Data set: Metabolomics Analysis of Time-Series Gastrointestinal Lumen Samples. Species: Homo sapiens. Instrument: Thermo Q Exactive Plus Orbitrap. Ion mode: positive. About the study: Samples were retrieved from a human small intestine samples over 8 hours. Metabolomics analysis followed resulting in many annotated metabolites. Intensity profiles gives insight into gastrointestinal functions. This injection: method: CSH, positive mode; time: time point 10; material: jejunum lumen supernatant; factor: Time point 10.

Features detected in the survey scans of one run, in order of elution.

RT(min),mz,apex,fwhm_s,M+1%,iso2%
0.08,214.0363,3.5e5,14,-,-
0.09,214.0679,1.6e5,8,-,-
0.14,214.1498,4.6e5,5,-,-
0.18,214.1096,2.4e5,7,-,-
0.18,135.1021,5.9e5,4,-,-
0.21,198.1775,2.4e5,14,-,-
0.24,135.1021,5.8e5,5,-,-
0.24,214.0304,3.2e5,9,-,-
0.26,214.1027,7.5e5,18,-,-
0.28,125.9868,2.4e5,10,-,-
0.30,196.1811,1.7e5,21,-,-
0.31,214.1449,3.9e5,2,-,-
0.33,135.1021,6.1e5,4,-,-
0.34,214.1480,4.6e5,5,14,-
0.35,214.0307,3.5e5,5,-,-
0.35,214.0363,3.8e5,3,-,-
0.37,225.2102,4.5e5,2,-,-
0.38,561.3594,8.4e5,1,-,-
0.38,370.1516,6.8e5,1,-,-
0.38,232.0285,5.3e5,2,-,-
0.38,236.1686,3.2e5,3,-,-
0.38,343.1254,1.8e5,2,-,-
0.38,482.2960,1.1e6,2,-,-
0.38,360.1518,8.6e5,2,14,-
0.38,314.1724,8.1e5,1,-,-
0.38,528.3013,6.8e5,2,25,-
0.38,289.1772,6.0e5,2,-,-
0.38,500.3068,5.9e5,2,-,-
0.38,522.2052,4.7e5,2,23,-
0.38,354.1021,4.5e5,1,-,-
0.38,347.0964,3.9e5,2,-,-
0.38,380.1179,3.4e5,2,-,-
0.38,325.1143,3.0e5,2,-,-
0.38,298.1160,2.2e5,2,-,-
0.38,512.3063,2.1e5,4,-,-
0.38,342.1419,2.0e5,3,-,-
0.38,280.2648,1.4e5,6,-,-
0.39,277.0908,1.1e6,2,-,-
0.39,297.1547,9.2e5,2,-,-
0.39,329.0858,3.8e5,2,-,-
0.39,392.1335,2.9e5,2,-,-
0.39,163.0396,2.9e5,3,-,-
0.39,342.1564,2.3e5,2,-,-
0.39,369.1193,1.7e5,3,-,-
0.39,254.1034,1.7e5,3,-,-
0.39,356.1491,1.6e5,5,-,-
0.39,274.1087,1.4e5,5,-,-
0.39,200.0927,1.4e5,2,-,-
0.40,231.0852,6.6e5,2,-,-
0.40,412.2111,6.2e5,3,-,-
0.40,296.1708,5.5e5,2,-,-
0.40,189.0742,5.2e5,2,-,-
0.40,269.1147,4.6e5,3,-,-
0.40,259.0803,4.2e5,2,-,-
0.40,203.0535,3.6e5,2,-,-
0.40,275.1116,2.9e5,2,-,-
0.40,378.2771,2.8e5,2,-,-
0.40,210.0773,1.7e5,2,-,-
0.40,391.1018,1.5e5,2,-,-
0.41,258.1113,1.1e6,3,-,-
0.41,362.9279,1.0e6,1,-,-
0.41,430.9156,9.7e5,2,-,-
0.41,266.1400,8.3e5,3,-,-
0.41,199.1086,8.2e5,2,-,-
0.41,204.1240,7.1e5,2,-,-
0.41,261.1322,6.7e5,2,-,-
0.41,155.0546,5.9e5,2,-,-
0.41,182.0821,5.8e5,3,-,-
0.41,498.9033,5.6e5,2,-,-
0.41,144.1026,5.5e5,3,-,-
0.41,139.1236,5.1e5,17,-,-
0.41,305.1620,5.0e5,2,-,-
0.41,157.0979,4.8e5,1,-,-
0.41,294.9404,4.6e5,1,-,-
0.41,245.1009,4.6e5,2,-,-
0.41,475.3275,4.5e5,4,-,-
0.41,213.1248,4.5e5,3,-,-
0.41,157.0842,4.5e5,2,-,-
0.41,266.1611,4.4e5,2,-,-
0.41,234.1357,4.2e5,2,-,-
0.41,218.1524,4.2e5,2,-,-
0.41,280.1555,4.2e5,4,-,-
0.41,241.7066,4.1e5,1,-,-
0.41,171.1135,3.7e5,1,-,-
0.41,293.0571,3.5e5,3,-,-
0.41,224.1290,3.4e5,2,-,-
0.41,252.0856,3.3e5,2,-,-
0.41,187.1085,3.0e5,2,-,-
0.41,241.1557,3.0e5,2,-,-
0.41,160.1339,2.8e5,2,-,-
0.41,226.1087,2.6e5,5,-,-
0.41,255.0990,2.5e5,2,-,-
0.41,254.1623,2.3e5,2,-,-
0.41,243.1349,2.3e5,2,-,-
0.41,212.1294,2.1e5,2,-,-
0.41,169.0979,2.1e5,2,-,-
0.41,288.1245,2.1e5,3,-,-
0.41,238.1084,2.1e5,3,-,-
0.41,166.1082,2.0e5,2,-,-
0.41,293.1601,1.9e5,2,-,-
